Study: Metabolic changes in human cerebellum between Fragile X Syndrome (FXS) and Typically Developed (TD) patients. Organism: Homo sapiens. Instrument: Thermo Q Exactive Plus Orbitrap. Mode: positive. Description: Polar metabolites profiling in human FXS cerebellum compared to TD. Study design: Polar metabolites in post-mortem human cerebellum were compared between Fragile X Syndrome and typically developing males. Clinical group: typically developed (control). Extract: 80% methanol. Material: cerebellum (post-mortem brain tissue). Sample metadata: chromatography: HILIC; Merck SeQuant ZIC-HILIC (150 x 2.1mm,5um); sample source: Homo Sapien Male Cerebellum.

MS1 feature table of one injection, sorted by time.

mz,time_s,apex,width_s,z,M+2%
188.092,658,2.5e4,44,-,-
263.087,660,1.5e5,10,-,-
710.077,660,8.4e4,28,-,-
285.069,660,4.1e4,9,-,-
297.242,660,2.8e4,22,-,-
285.181,660,2.6e4,32,-,-
132.991,660,2.1e4,21,-,-
86.097,661,1.4e5,25,-,-
767.008,661,6.8e4,16,-,-
134.081,661,6.2e4,35,-,-
830.840,661,5.9e4,35,-,-
766.467,661,5.4e4,13,-,-
212.105,661,4.7e4,18,-,-
708.512,661,4.1e4,58,-,-
180.102,661,3.4e4,98,-,-
140.107,661,3.2e4,56,-,-
258.206,661,2.5e4,26,-,-
212.087,663,6.6e4,115,-,-
828.254,663,6.0e4,23,-,-
309.041,663,5.1e4,28,-,-
158.912,663,4.7e4,12,-,-
828.087,663,4.1e4,23,-,-
185.117,663,2.9e4,15,-,-
144.066,663,1.9e4,9,-,-
142.939,664,1.3e5,13,-,-
236.948,664,8.5e4,12,-,-
166.014,664,7.0e4,12,-,-
189.090,664,4.3e4,9,-,-
180.894,664,4.0e4,13,-,-
173.165,664,2.6e4,15,-,-
124.059,664,2.4e4,10,-,-
271.226,664,1.9e4,7,-,-
249.072,666,1.1e5,12,-,-
277.974,666,8.4e4,12,-,-
164.921,666,6.7e4,13,-,-
212.105,666,6.0e4,13,-,-
124.087,666,5.5e4,106,-,-
238.943,666,5.1e4,12,-,-
181.122,666,3.9e4,59,-,-
181.988,666,2.7e4,7,-,-
216.160,666,2.5e4,32,-,-
132.089,666,2.2e4,10,-,-
308.279,666,2.2e4,13,-,-
285.200,666,2.2e4,34,-,-
988.760,667,1.2e5,10,-,-
258.929,667,5.6e4,15,-,-
279.969,667,4.6e4,9,-,-
444.031,667,4.2e4,18,-,-
420.331,667,2.7e4,48,-,-
197.154,667,2.4e4,16,-,-
828.421,669,3.8e4,21,-,-
190.050,669,2.3e4,18,-,-
186.185,670,3.3e4,53,-,-
183.102,670,3.0e4,73,-,-
184.170,670,2.4e4,20,-,-
122.086,670,2.1e4,18,-,-
710.220,672,5.3e4,10,-,-
125.107,672,3.3e4,56,-,-
124.076,672,2.7e4,50,-,-
988.820,673,9.9e4,13,-,-
158.992,673,2.9e4,42,-,-
100.040,673,1.9e4,22,-,-
214.971,675,5.4e4,81,-,-
184.889,675,3.0e4,12,-,-
216.878,675,2.9e4,19,-,-
116.071,676,1.5e5,15,-,-
933.607,676,6.0e4,13,-,-
933.998,676,4.5e4,12,-,-
172.146,676,3.0e4,126,-,-
307.948,676,2.5e4,51,-,-
188.092,676,2.4e4,20,-,-
987.644,677,7.1e4,20,-,-
114.055,677,4.3e4,29,-,-
112.018,677,3.9e4,29,-,-
183.149,677,3.5e4,38,-,-
176.092,677,3.4e4,18,-,-
153.102,677,3.4e4,20,-,-
255.195,677,3.1e4,20,-,-
202.144,677,2.6e4,51,-,-
169.097,677,2.6e4,19,-,-
182.165,677,2.5e4,13,-,-
166.123,677,2.5e4,28,-,-
178.123,679,4.0e4,150,-,-
221.074,679,3.1e4,41,-,-
154.123,679,2.9e4,13,-,-
143.154,679,2.4e4,13,-,-
627.200,680,4.6e4,10,-,-
132.991,680,3.0e4,29,-,-
489.361,680,2.8e4,20,-,-
226.994,680,2.7e4,16,-,-
73.077,680,2.4e4,9,-,-
278.898,680,2.4e4,20,-,-
82.014,680,2.4e4,22,-,-
124.059,680,2.2e4,12,-,-
325.220,680,2.0e4,15,-,-
988.407,682,1.5e5,10,-,-
133.101,682,3.2e4,23,-,-
300.905,682,2.7e4,19,-,-
142.098,682,2.1e4,19,-,-
987.464,683,4.1e4,20,-,-
256.175,683,2.4e4,18,-,-
140.996,683,2.4e4,17,-,-
232.170,685,4.3e4,236,-,-
154.086,685,2.9e4,32,-,-
304.175,685,2.7e4,41,-,-
988.820,686,2.1e5,6,-,-
232.039,686,5.0e4,28,-,-
760.219,686,2.5e4,19,-,-
171.157,686,2.4e4,38,-,-
184.133,686,2.2e4,9,-,-
155.079,688,1.0e5,19,-,-
286.994,688,3.7e4,15,-,-
987.523,688,3.5e4,10,-,-
193.035,688,3.4e4,9,-,-
308.976,688,3.0e4,15,-,-
164.107,688,2.9e4,118,-,-
208.133,688,2.9e4,42,-,-
126.091,688,2.4e4,13,-,-
182.190,688,2.2e4,22,-,-
235.080,688,2.2e4,13,-,-
70.066,689,1.6e5,33,-,-
989.055,689,6.9e4,31,-,-
229.009,689,6.4e4,23,-,-
188.049,689,3.2e4,16,-,-
164.136,689,3.0e4,23,-,-
143.082,689,2.9e4,42,-,-
146.165,689,2.8e4,16,-,-
294.227,689,2.4e4,15,-,-
230.043,691,1.4e5,17,-,-
177.061,691,1.2e5,19,-,-
988.879,691,1.2e5,35,-,-
344.185,691,9.4e4,15,-,-
186.054,691,7.5e4,17,-,-
321.107,691,3.8e4,10,-,-
136.112,691,2.9e4,66,-,-
145.027,691,2.6e4,9,-,-
227.164,691,2.5e4,7,-,-
231.005,691,2.4e4,10,-,-
196.093,691,2.4e4,10,-,-
988.997,692,1.0e5,16,-,-
212.105,692,4.2e4,28,-,-
217.054,692,2.9e4,16,-,-
134.094,692,2.4e4,7,-,-
134.081,693,6.3e4,29,-,-
87.056,693,3.7e4,41,-,-
766.698,693,3.6e4,25,-,-
129.066,693,3.6e4,15,-,-
158.992,693,2.5e4,42,-,-
105.074,693,2.4e4,10,-,-
933.663,695,9.5e4,17,-,-
133.101,695,2.7e4,20,-,-
932.827,695,2.6e4,17,-,-
239.106,695,2.3e4,13,-,-
168.102,695,2.0e4,17,-,-
933.497,696,6.8e4,12,2,-
185.129,696,2.9e4,19,-,-
156.158,696,2.3e4,10,-,-
988.525,698,1.9e5,33,-,-
933.887,698,1.2e5,10,-,-
138.091,698,2.5e4,13,-,-
988.703,699,2.2e5,26,1,-
189.135,699,2.0e5,16,-,-
933.719,699,1.2e5,16,-,-
933.774,699,9.6e4,16,-,-
215.094,699,2.6e4,15,-,-
120.102,699,2.6e4,9,-,-
988.761,701,2.1e5,15,-,-
179.129,701,5.0e4,16,-,-
180.904,701,4.4e4,42,-,-
988.349,702,8.8e4,16,-,-
752.515,702,7.2e4,12,-,-
365.207,702,5.1e4,31,-,-
399.250,702,2.7e4,23,-,-
258.279,702,2.3e4,19,-,-
685.202,702,2.3e4,12,-,-
933.830,704,1.0e5,22,-,-
988.291,704,5.7e4,20,-,-
117.066,704,2.9e4,51,-,-
988.466,705,1.8e5,29,-,-
144.102,705,1.5e5,22,-,-
988.408,705,1.3e5,20,-,-
933.941,705,7.6e4,30,-,-
989.113,705,4.8e4,16,-,-
884.577,705,2.8e4,10,-,-
934.161,705,2.6e4,10,-,-
213.148,705,2.4e4,28,-,-
988.937,707,1.4e5,28,-,-
357.249,707,6.5e4,22,-,-
143.082,709,2.9e4,46,-,-
125.082,709,2.3e4,13,-,-
180.102,711,2.9e4,17,-,-
189.122,711,2.9e4,32,-,-
157.097,711,2.3e4,16,-,-
212.106,712,4.6e4,17,-,-
201.976,712,3.5e4,52,-,-
91.095,712,2.4e4,10,-,-
124.041,714,3.8e4,29,-,-
88.079,715,6.6e4,26,-,-
160.901,715,5.0e4,52,-,-
197.154,715,2.4e4,10,-,-
